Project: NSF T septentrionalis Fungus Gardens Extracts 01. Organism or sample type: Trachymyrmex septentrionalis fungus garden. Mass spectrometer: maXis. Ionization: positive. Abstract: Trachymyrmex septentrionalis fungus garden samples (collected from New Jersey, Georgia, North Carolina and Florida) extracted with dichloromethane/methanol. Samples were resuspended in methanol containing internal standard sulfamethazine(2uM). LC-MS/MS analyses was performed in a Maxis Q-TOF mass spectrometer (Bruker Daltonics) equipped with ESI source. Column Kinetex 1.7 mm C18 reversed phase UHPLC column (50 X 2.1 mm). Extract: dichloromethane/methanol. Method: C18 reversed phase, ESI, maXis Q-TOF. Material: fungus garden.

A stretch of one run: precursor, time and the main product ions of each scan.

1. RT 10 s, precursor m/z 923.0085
923.011 <100%>
789.988 <44%>
677.973 <19%>
791.006 <13%>
565.949 <11%>
483.962 <10%>
342.923 <10%>
367.135 <10%>
769.968 <10%>
168.974 <9%>

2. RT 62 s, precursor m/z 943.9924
943.997 <100%>
923.014 <13%>
507.516 <9%>
902.009 <8%>
735.402 <7%>
424.472 <7%>
922.014 <6%>
657.954 <6%>
416.830 <6%>
386.477 <5%>
611.968 <5%>
434.083 <5%>
425.006 <5%>
697.642 <4%>
845.881 <4%>
618.021 <4%>
442.493 <4%>
845.964 <4%>
739.045 <4%>
783.128 <4%>
940.039 <4%>
249.158 <3%>
776.899 <2%>
708.040 <2%>

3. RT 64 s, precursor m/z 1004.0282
943.988 <100%>
944.982 <27%>
659.966 <23%>
392.203 <22%>
249.115 <17%>
738.725 <17%>
352.047 <15%>
469.412 <15%>
480.499 <14%>
766.489 <14%>
665.249 <13%>
945.986 <13%>
787.120 <13%>
996.409 <12%>
495.879 <11%>
797.961 <11%>
648.899 <11%>
700.776 <11%>
843.316 <10%>
814.916 <10%>
701.926 <9%>
663.805 <9%>
947.389 <8%>
834.945 <7%>
940.616 <7%>
766.757 <6%>
845.961 <5%>
985.636 <5%>

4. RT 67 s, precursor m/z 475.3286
249.158 <100%>
254.883 <13%>
338.980 <12%>
215.138 <11%>
250.164 <11%>
300.920 <11%>
358.030 <11%>
359.248 <9%>
204.840 <8%>
239.103 <8%>
243.145 <8%>
422.260 <8%>
324.945 <7%>
370.788 <7%>
251.089 <6%>
383.015 <6%>
318.117 <6%>
330.153 <5%>
211.073 <5%>
249.271 <4%>

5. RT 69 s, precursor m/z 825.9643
825.961 <100%>
648.781 <14%>
553.076 <12%>
619.016 <10%>
640.138 <9%>
619.390 <8%>
784.997 <8%>
365.107 <8%>
580.822 <7%>
823.034 <7%>
594.038 <7%>
705.676 <7%>
824.019 <7%>
336.300 <7%>
467.960 <7%>
503.905 <6%>
682.556 <6%>
552.094 <6%>
583.932 <6%>
666.799 <6%>
519.101 <5%>
552.666 <5%>
609.898 <5%>
578.785 <5%>
693.989 <4%>
657.006 <4%>
716.702 <4%>
680.917 <4%>
706.393 <4%>

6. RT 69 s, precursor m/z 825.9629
825.965 <100%>
270.177 <16%>
521.391 <16%>
693.951 <15%>
635.470 <14%>
376.846 <13%>
436.843 <13%>
466.182 <12%>
440.467 <11%>
558.894 <11%>
812.687 <11%>
562.090 <11%>
325.210 <10%>
445.001 <10%>
553.245 <10%>
613.926 <9%>
588.370 <9%>
612.093 <9%>
798.087 <9%>
589.807 <9%>
614.638 <9%>
365.007 <8%>
390.035 <8%>
822.981 <8%>
431.885 <8%>
732.037 <8%>
552.947 <7%>
581.960 <7%>
738.668 <7%>
685.834 <6%>
587.780 <6%>
691.073 <6%>
492.018 <6%>
351.979 <6%>
590.082 <5%>
393.965 <5%>

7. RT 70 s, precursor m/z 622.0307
622.028 <100%>
540.003 <23%>
308.010 <10%>
263.074 <9%>
366.139 <9%>
354.105 <8%>
467.161 <7%>
386.958 <7%>
411.995 <7%>
487.422 <6%>
539.272 <6%>
549.210 <6%>
375.943 <6%>
535.220 <6%>
478.960 <5%>
249.159 <5%>
341.846 <5%>
413.965 <4%>
477.996 <4%>
375.077 <4%>
435.973 <3%>
440.976 <3%>

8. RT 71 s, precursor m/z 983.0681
922.006 <100%>
716.900 <16%>
687.410 <12%>
673.981 <11%>
945.003 <10%>
690.751 <10%>
773.806 <10%>
924.036 <9%>
323.226 <9%>
746.082 <9%>
191.021 <9%>
724.271 <8%>
541.027 <8%>
715.789 <8%>
830.002 <8%>
923.009 <8%>
944.016 <7%>
272.056 <7%>
741.829 <7%>
656.790 <7%>
871.140 <7%>
590.722 <7%>
866.010 <6%>
402.986 <6%>
751.919 <6%>
887.218 <6%>
922.225 <6%>
706.005 <6%>
734.985 <5%>
585.561 <5%>
705.034 <5%>
689.727 <5%>
854.883 <4%>
930.215 <4%>
740.961 <4%>

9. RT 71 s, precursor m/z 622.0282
622.028 <100%>
540.013 <14%>
312.155 <12%>
393.964 <11%>
289.951 <11%>
424.100 <10%>
562.331 <10%>
251.122 <9%>
419.884 <9%>
255.103 <8%>
444.873 <8%>
414.949 <7%>
446.936 <7%>
503.041 <7%>
540.992 <7%>
551.889 <7%>
291.107 <7%>
215.145 <6%>
575.197 <4%>
288.922 <4%>
389.060 <4%>
342.852 <4%>
413.975 <4%>

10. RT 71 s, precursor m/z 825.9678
825.967 <100%>
286.136 <14%>
453.954 <13%>
822.081 <13%>
821.999 <13%>
647.913 <10%>
402.819 <9%>
657.498 <9%>
472.981 <9%>
559.045 <8%>
352.932 <8%>
455.247 <8%>
791.216 <8%>
558.877 <8%>
611.832 <6%>
489.863 <6%>
823.021 <6%>
595.009 <5%>

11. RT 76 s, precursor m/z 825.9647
825.964 <100%>
574.959 <15%>
608.819 <12%>
514.089 <11%>
822.031 <11%>
525.849 <10%>
611.844 <10%>
588.986 <10%>
686.999 <10%>
541.150 <9%>
554.932 <9%>
493.825 <8%>
486.998 <8%>
534.860 <8%>
762.007 <8%>
476.853 <7%>
452.171 <7%>
528.179 <6%>
784.012 <6%>
465.974 <6%>
581.944 <6%>
474.956 <6%>
499.837 <6%>
732.167 <6%>
644.800 <5%>
735.883 <5%>
823.009 <5%>

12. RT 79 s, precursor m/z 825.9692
825.963 <100%>
203.058 <20%>
821.999 <20%>
396.757 <19%>
488.510 <18%>
625.705 <15%>
697.895 <14%>
572.183 <12%>
595.050 <12%>
822.055 <11%>
357.904 <11%>
473.824 <11%>
772.218 <11%>
293.006 <10%>
641.847 <10%>
376.189 <10%>
567.202 <9%>
684.553 <9%>
823.013 <8%>
745.895 <7%>
704.013 <6%>
496.917 <5%>
655.450 <4%>

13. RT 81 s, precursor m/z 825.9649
825.976 <100%>
639.903 <14%>
822.004 <11%>
184.097 <11%>
616.602 <11%>
439.955 <10%>
581.889 <10%>
824.351 <10%>
465.971 <10%>
367.035 <9%>
561.940 <8%>
689.985 <8%>
518.904 <7%>
701.034 <7%>
614.606 <7%>
633.961 <7%>
642.980 <6%>
249.150 <6%>
299.153 <6%>
663.003 <6%>
247.068 <6%>
614.154 <6%>
529.833 <5%>
482.915 <5%>
824.024 <5%>
550.753 <5%>
611.049 <4%>
515.090 <4%>
653.259 <4%>
480.949 <3%>
608.964 <3%>

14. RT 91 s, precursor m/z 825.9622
825.969 <100%>
602.841 <21%>
424.055 <14%>
690.036 <14%>
392.866 <14%>
632.039 <14%>
563.527 <13%>
580.447 <13%>
502.964 <12%>
346.873 <12%>
448.454 <11%>
716.894 <11%>
655.216 <10%>
470.892 <10%>
611.076 <9%>
496.352 <9%>
475.929 <9%>
581.997 <8%>
665.096 <8%>
668.867 <8%>
694.130 <8%>
651.877 <8%>
660.703 <8%>
685.018 <8%>
537.802 <7%>
426.925 <7%>
709.232 <7%>
520.394 <7%>
686.086 <7%>
442.871 <6%>
532.908 <6%>
589.086 <6%>
690.836 <6%>
636.396 <6%>
822.017 <5%>
821.978 <5%>

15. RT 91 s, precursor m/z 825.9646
825.974 <100%>
577.586 <19%>
291.161 <16%>
542.838 <13%>
596.436 <12%>
500.157 <12%>
594.307 <11%>
823.024 <11%>
640.160 <11%>
822.016 <11%>
463.438 <10%>
631.172 <10%>
254.974 <10%>
743.922 <9%>
395.131 <9%>
770.762 <9%>
470.159 <9%>
624.901 <9%>
824.006 <9%>
749.063 <9%>
549.179 <8%>
258.159 <8%>
582.884 <8%>
406.055 <8%>
621.987 <8%>
602.990 <7%>
615.883 <7%>
733.947 <7%>
448.036 <6%>
493.907 <6%>
668.756 <6%>
408.112 <6%>
749.026 <6%>
680.792 <6%>
728.953 <6%>
691.007 <6%>

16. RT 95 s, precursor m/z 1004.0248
943.999 <100%>
945.005 <45%>
541.006 <24%>
370.315 <21%>
445.492 <18%>
583.568 <15%>
524.987 <14%>
861.968 <13%>
698.723 <12%>
776.669 <12%>
812.906 <12%>
526.695 <11%>
783.265 <11%>
854.914 <11%>
754.909 <11%>
811.932 <11%>
739.327 <10%>
921.979 <10%>
307.152 <9%>
621.938 <9%>
817.044 <9%>
751.942 <8%>
666.095 <8%>
946.011 <7%>
1001.988 <6%>
948.931 <5%>

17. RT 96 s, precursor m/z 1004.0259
943.984 <100%>
944.996 <17%>
467.421 <16%>
546.569 <14%>
944.079 <14%>
544.961 <14%>
642.867 <12%>
623.008 <12%>
555.759 <11%>
704.894 <11%>
686.101 <10%>
697.653 <10%>
771.885 <10%>
599.931 <9%>
545.076 <8%>
579.779 <8%>
682.632 <8%>
791.623 <7%>
945.994 <7%>
695.086 <7%>
666.963 <6%>
921.984 <6%>
965.884 <6%>
808.560 <6%>
681.817 <6%>
233.121 <6%>
568.445 <6%>
854.806 <6%>
692.729 <5%>
800.644 <5%>
798.714 <5%>
749.001 <5%>
794.521 <5%>

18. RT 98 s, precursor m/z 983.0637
922.017 <100%>
943.996 <23%>
832.754 <18%>
611.804 <16%>
803.813 <14%>
585.182 <13%>
602.139 <13%>
603.023 <13%>
235.054 <12%>
923.019 <11%>
836.865 <11%>
650.777 <10%>
810.699 <10%>
565.806 <10%>
944.970 <10%>
752.664 <10%>
868.906 <8%>
774.701 <8%>
464.095 <8%>
414.351 <8%>
761.683 <7%>
803.054 <7%>
797.103 <7%>
903.030 <7%>
923.148 <6%>
537.167 <6%>
683.858 <6%>
658.757 <6%>
707.872 <6%>
325.105 <5%>

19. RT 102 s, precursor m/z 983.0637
922.014 <100%>
923.012 <29%>
943.977 <20%>
772.040 <17%>
239.091 <16%>
674.687 <14%>
668.950 <13%>
447.412 <12%>
764.845 <11%>
943.861 <11%>
784.856 <11%>
642.199 <10%>
697.935 <10%>
530.466 <9%>
859.702 <9%>
722.830 <9%>
883.021 <9%>
944.983 <8%>
922.184 <8%>
758.735 <8%>
513.210 <7%>
755.054 <7%>
855.966 <7%>
716.726 <7%>
711.785 <6%>
924.010 <5%>

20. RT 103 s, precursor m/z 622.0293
622.035 <100%>
539.998 <23%>
447.384 <18%>
457.982 <18%>
411.998 <17%>
287.941 <14%>
490.947 <13%>
400.026 <13%>
478.005 <13%>
460.190 <13%>
328.956 <12%>
462.884 <12%>
214.894 <11%>
428.991 <11%>
290.869 <11%>
371.938 <11%>
388.097 <11%>
395.976 <10%>
318.097 <10%>
413.979 <9%>
415.959 <9%>
456.130 <9%>
339.098 <9%>
321.094 <8%>
457.103 <7%>
494.984 <7%>
455.979 <6%>
427.979 <5%>

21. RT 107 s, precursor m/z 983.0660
922.021 <100%>
923.013 <31%>
923.071 <19%>
969.670 <18%>
922.113 <16%>
810.802 <16%>
355.067 <15%>
456.104 <15%>
854.723 <15%>
632.965 <14%>
614.891 <13%>
681.105 <13%>
794.793 <12%>
846.952 <12%>
944.021 <11%>
510.502 <11%>
285.896 <10%>
378.853 <10%>
712.560 <10%>
640.850 <10%>
644.832 <10%>
673.131 <10%>
817.051 <10%>
672.876 <9%>
981.037 <9%>
524.944 <9%>
807.724 <9%>
887.798 <9%>
899.073 <8%>
947.150 <8%>
744.849 <8%>
622.772 <7%>
808.998 <7%>
849.194 <7%>
729.260 <6%>
651.069 <5%>

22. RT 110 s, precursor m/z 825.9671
825.975 <100%>
667.978 <14%>
652.866 <14%>
636.945 <13%>
598.748 <13%>
822.026 <13%>
538.781 <13%>
614.936 <12%>
604.116 <12%>
591.994 <12%>
489.836 <12%>
773.003 <11%>
550.901 <11%>
374.137 <10%>
711.965 <10%>
527.166 <10%>
558.945 <9%>
748.483 <8%>
528.933 <8%>
628.878 <7%>
823.926 <7%>
526.730 <6%>
649.156 <6%>
824.028 <5%>
724.052 <5%>

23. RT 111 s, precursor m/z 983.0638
922.014 <100%>
805.504 <23%>
943.975 <21%>
923.013 <19%>
944.012 <18%>
596.347 <17%>
363.448 <17%>
665.712 <16%>
757.298 <15%>
837.565 <15%>
457.898 <14%>
723.860 <14%>
396.085 <13%>
375.967 <13%>
696.710 <13%>
924.024 <12%>
611.766 <12%>
729.169 <12%>
810.085 <12%>
674.789 <11%>
693.027 <11%>
598.749 <11%>
792.052 <10%>
840.645 <10%>
540.767 <10%>
726.938 <10%>
797.659 <10%>
912.157 <10%>
921.185 <9%>
724.883 <9%>
616.800 <9%>
413.266 <8%>
453.937 <8%>
839.059 <8%>
800.626 <7%>
923.972 <7%>

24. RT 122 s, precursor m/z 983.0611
922.009 <100%>
923.019 <21%>
944.010 <13%>
764.630 <13%>
765.243 <12%>
596.057 <11%>
652.042 <11%>
326.862 <10%>
573.934 <9%>
795.749 <9%>
922.096 <8%>
944.085 <8%>
693.826 <8%>
804.784 <8%>
796.338 <7%>
732.949 <7%>
749.555 <7%>
562.861 <7%>
657.755 <7%>
953.502 <5%>
914.297 <4%>

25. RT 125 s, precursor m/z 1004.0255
943.989 <100%>
945.008 <20%>
947.840 <14%>
921.998 <13%>
804.935 <10%>
818.605 <10%>
822.552 <10%>
687.976 <9%>
672.001 <9%>
755.378 <9%>
510.521 <9%>
771.758 <8%>
922.061 <8%>
725.047 <8%>
945.402 <8%>
686.768 <7%>
719.151 <7%>
746.739 <7%>
706.995 <6%>
897.832 <5%>
876.944 <5%>
838.129 <5%>

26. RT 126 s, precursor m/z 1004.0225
943.988 <100%>
281.992 <13%>
727.530 <12%>
588.534 <11%>
367.118 <11%>
520.002 <11%>
718.875 <11%>
944.060 <11%>
823.937 <10%>
435.442 <8%>
610.846 <8%>
946.019 <7%>
840.746 <6%>
741.944 <5%>
814.849 <5%>
836.974 <5%>
737.956 <5%>
932.149 <5%>
863.151 <4%>
802.878 <4%>
829.972 <4%>
962.260 <4%>
922.009 <4%>
671.563 <4%>

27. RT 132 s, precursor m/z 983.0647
922.009 <100%>
923.004 <33%>
432.027 <18%>
447.017 <16%>
711.265 <16%>
943.978 <16%>
754.021 <15%>
718.077 <13%>
645.102 <13%>
610.739 <13%>
714.963 <12%>
777.792 <12%>
923.239 <11%>
944.029 <11%>
878.825 <11%>
710.538 <10%>
714.721 <10%>
818.810 <10%>
918.528 <10%>
359.898 <9%>
683.960 <9%>
595.275 <9%>
722.837 <8%>
575.319 <8%>
697.714 <8%>
515.058 <8%>
695.175 <7%>
847.098 <7%>
802.969 <6%>
926.980 <5%>

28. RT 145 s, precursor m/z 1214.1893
293.170 <100%>
291.153 <42%>
292.158 <28%>
944.019 <26%>
305.247 <20%>
294.176 <20%>
885.440 <18%>
632.105 <16%>
304.081 <13%>
945.636 <12%>
1160.483 <11%>
853.055 <11%>
1200.966 <11%>
1188.557 <10%>
1013.947 <9%>
279.084 <9%>
422.980 <9%>
846.958 <9%>
987.952 <9%>
814.570 <8%>
291.228 <7%>
296.199 <7%>
1073.507 <7%>
958.005 <6%>
1031.472 <6%>
679.034 <6%>
400.977 <5%>
878.201 <5%>
768.722 <4%>

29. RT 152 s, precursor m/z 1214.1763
293.172 <100%>
943.995 <59%>
291.154 <14%>
944.985 <10%>
294.175 <8%>
629.469 <8%>
292.189 <8%>
470.880 <7%>
946.003 <7%>
295.168 <7%>
1166.948 <7%>
292.161 <7%>
866.811 <7%>
896.929 <7%>
845.937 <6%>
203.053 <6%>
922.023 <6%>
365.983 <6%>
989.424 <6%>
1119.820 <6%>
1045.076 <5%>
788.022 <5%>
947.930 <5%>
545.214 <5%>
446.119 <5%>
970.888 <5%>
259.940 <5%>
584.170 <5%>
1140.995 <5%>
771.271 <5%>
995.290 <4%>
906.945 <4%>
817.288 <4%>
937.538 <4%>
675.199 <4%>
950.017 <4%>

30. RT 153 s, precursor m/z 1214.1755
293.171 <100%>
943.988 <59%>
291.153 <26%>
944.984 <15%>
294.174 <13%>
1012.897 <6%>
323.058 <6%>
721.498 <5%>
295.171 <5%>
1084.966 <5%>
1005.016 <4%>
301.073 <4%>
962.650 <4%>
421.153 <4%>
785.011 <4%>
731.715 <3%>
507.038 <3%>
737.991 <3%>
834.902 <3%>
975.901 <3%>
738.117 <3%>
880.967 <3%>
742.830 <2%>
944.303 <2%>
1042.053 <2%>
1089.977 <2%>
1015.914 <2%>
1043.909 <2%>
883.986 <2%>

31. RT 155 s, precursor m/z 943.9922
943.994 <100%>
740.462 <22%>
480.490 <21%>
578.231 <15%>
696.704 <15%>
689.964 <13%>
791.065 <13%>
620.828 <13%>
404.480 <13%>
740.145 <13%>
790.022 <12%>
507.504 <12%>
577.176 <12%>
417.489 <12%>
709.681 <12%>
940.978 <12%>
409.480 <11%>
633.095 <11%>
687.444 <10%>
302.064 <10%>
805.454 <10%>
381.054 <10%>
464.983 <10%>
794.934 <10%>
636.953 <10%>
645.552 <10%>
878.335 <9%>
596.063 <9%>
637.538 <9%>
651.345 <9%>
673.223 <9%>
867.210 <9%>
489.027 <8%>
759.543 <8%>
389.095 <8%>
823.143 <8%>

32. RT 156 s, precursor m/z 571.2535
301.073 <100%>
293.175 <77%>
302.079 <15%>
303.074 <13%>
209.029 <10%>
381.000 <9%>
430.768 <8%>
396.189 <8%>
226.024 <8%>
409.114 <7%>
469.986 <7%>
446.038 <7%>
214.067 <7%>
370.129 <7%>
547.235 <7%>
468.097 <7%>
518.893 <7%>
318.980 <7%>
569.157 <7%>
387.231 <6%>
307.122 <6%>
360.801 <6%>
294.129 <5%>
393.085 <5%>
319.081 <5%>
338.107 <5%>
414.269 <5%>
271.040 <5%>
293.049 <5%>
250.116 <5%>
294.182 <5%>
571.247 <5%>
290.743 <4%>
399.091 <4%>
334.061 <4%>
469.151 <4%>

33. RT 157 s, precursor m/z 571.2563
301.068 <100%>
293.172 <84%>
302.078 <21%>
294.176 <13%>
295.166 <13%>
569.200 <11%>
403.057 <10%>
277.129 <10%>
411.147 <10%>
374.998 <10%>
474.181 <10%>
407.224 <9%>
355.207 <9%>
440.950 <8%>
338.204 <8%>
499.983 <8%>
477.018 <8%>
319.084 <8%>
372.920 <8%>
541.235 <8%>
363.207 <8%>
454.935 <8%>
213.126 <7%>
485.056 <7%>
304.134 <7%>
401.020 <7%>
395.135 <7%>
304.071 <6%>
231.058 <6%>
279.085 <6%>
393.014 <6%>
291.159 <6%>
484.159 <6%>
359.180 <5%>
524.261 <5%>
311.172 <5%>

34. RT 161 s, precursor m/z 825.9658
825.966 <100%>
509.014 <15%>
496.096 <14%>
508.590 <14%>
602.080 <14%>
604.058 <14%>
748.957 <13%>
681.031 <12%>
823.014 <11%>
301.067 <11%>
275.129 <11%>
586.301 <11%>
554.090 <10%>
696.106 <10%>
813.060 <10%>
257.044 <10%>
310.173 <10%>
586.646 <10%>
693.980 <10%>
459.137 <9%>
421.125 <9%>
574.733 <9%>
502.341 <9%>
730.216 <9%>
468.964 <8%>
484.124 <8%>
519.239 <8%>
611.182 <8%>
683.217 <8%>
293.176 <8%>
515.200 <8%>
532.614 <8%>
611.000 <8%>
822.003 <7%>
343.028 <7%>
407.192 <7%>

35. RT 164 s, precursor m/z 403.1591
220.097 <100%>
247.109 <10%>
194.030 <10%>
221.100 <9%>
288.079 <9%>
217.046 <9%>
170.027 <9%>
218.073 <7%>
183.144 <7%>
327.157 <7%>
358.977 <7%>
383.129 <6%>
213.081 <6%>
269.128 <5%>
372.122 <5%>
353.036 <5%>
361.976 <5%>
350.174 <4%>
221.213 <3%>
223.906 <3%>
256.067 <3%>

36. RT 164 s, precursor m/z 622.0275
622.027 <100%>
540.005 <17%>
235.108 <12%>
340.095 <12%>
261.066 <12%>
452.005 <12%>
266.057 <11%>
506.054 <11%>
359.045 <11%>
444.166 <11%>
281.058 <10%>
467.700 <10%>
213.072 <10%>
293.175 <10%>
478.496 <10%>
489.133 <10%>
365.107 <9%>
353.024 <9%>
369.079 <9%>
330.014 <9%>
296.089 <9%>
325.093 <9%>
526.208 <8%>
368.964 <8%>
597.174 <8%>
323.116 <7%>
429.013 <7%>
310.961 <7%>
498.983 <7%>
257.183 <7%>
252.992 <7%>
307.093 <7%>
496.035 <6%>
423.437 <6%>
304.034 <6%>
501.551 <6%>

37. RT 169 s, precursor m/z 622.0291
622.037 <100%>
433.209 <22%>
421.689 <18%>
540.006 <18%>
316.109 <16%>
454.968 <16%>
433.166 <15%>
255.086 <15%>
303.045 <14%>
358.940 <13%>
422.245 <12%>
475.068 <12%>
361.965 <12%>
228.971 <11%>
348.173 <11%>
435.066 <11%>
509.047 <11%>
497.243 <11%>
309.155 <10%>
476.449 <10%>
405.094 <9%>
558.021 <9%>
292.173 <9%>
347.159 <9%>
415.058 <9%>
614.202 <9%>
325.114 <8%>
325.168 <8%>
373.953 <8%>
430.827 <8%>
457.221 <7%>
484.260 <7%>
393.961 <7%>
552.591 <7%>
418.955 <7%>
580.150 <7%>

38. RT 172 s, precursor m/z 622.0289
622.026 <100%>
228.089 <16%>
455.993 <15%>
576.129 <15%>
350.904 <13%>
353.954 <12%>
354.944 <12%>
586.242 <12%>
184.170 <11%>
425.011 <11%>
467.191 <11%>
402.370 <11%>
187.074 <11%>
359.182 <11%>
445.089 <11%>
293.178 <10%>
355.072 <10%>
547.033 <10%>
450.745 <9%>
490.063 <9%>
254.136 <9%>
464.169 <8%>
330.999 <8%>
532.140 <8%>
315.072 <8%>
372.089 <8%>
396.160 <7%>
470.853 <7%>
525.298 <7%>
469.075 <7%>
227.912 <7%>
307.948 <6%>
393.962 <6%>
479.358 <6%>
506.754 <6%>
403.358 <6%>

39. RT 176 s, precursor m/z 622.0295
622.028 <100%>
540.010 <28%>
442.030 <18%>
525.289 <18%>
201.070 <17%>
471.142 <15%>
219.079 <15%>
281.150 <14%>
377.860 <14%>
314.085 <13%>
338.054 <13%>
234.092 <13%>
565.034 <12%>
443.686 <12%>
257.076 <12%>
507.168 <11%>
257.153 <11%>
491.058 <11%>
186.012 <11%>
384.367 <11%>
397.087 <10%>
558.264 <10%>
591.198 <10%>
418.176 <10%>
484.095 <10%>
589.262 <10%>
387.217 <9%>
433.207 <9%>
549.183 <9%>
246.921 <9%>
463.355 <9%>
468.165 <9%>
547.213 <9%>
313.944 <9%>
510.201 <9%>
409.259 <9%>

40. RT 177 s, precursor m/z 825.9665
825.968 <100%>
140.048 <22%>
727.533 <16%>
781.196 <16%>
606.983 <14%>
553.037 <13%>
534.922 <12%>
733.091 <12%>
586.624 <11%>
595.147 <11%>
428.120 <11%>
436.412 <10%>
686.955 <10%>
606.335 <10%>
691.259 <10%>
716.227 <10%>
487.149 <10%>
822.021 <10%>
487.567 <9%>
556.239 <9%>
621.107 <9%>
751.371 <9%>
491.504 <9%>
629.120 <9%>
505.290 <8%>
584.086 <8%>
469.025 <8%>
550.712 <8%>
314.120 <8%>
501.128 <8%>
581.757 <8%>
758.371 <8%>
570.604 <8%>
587.264 <8%>
598.130 <8%>
542.984 <7%>
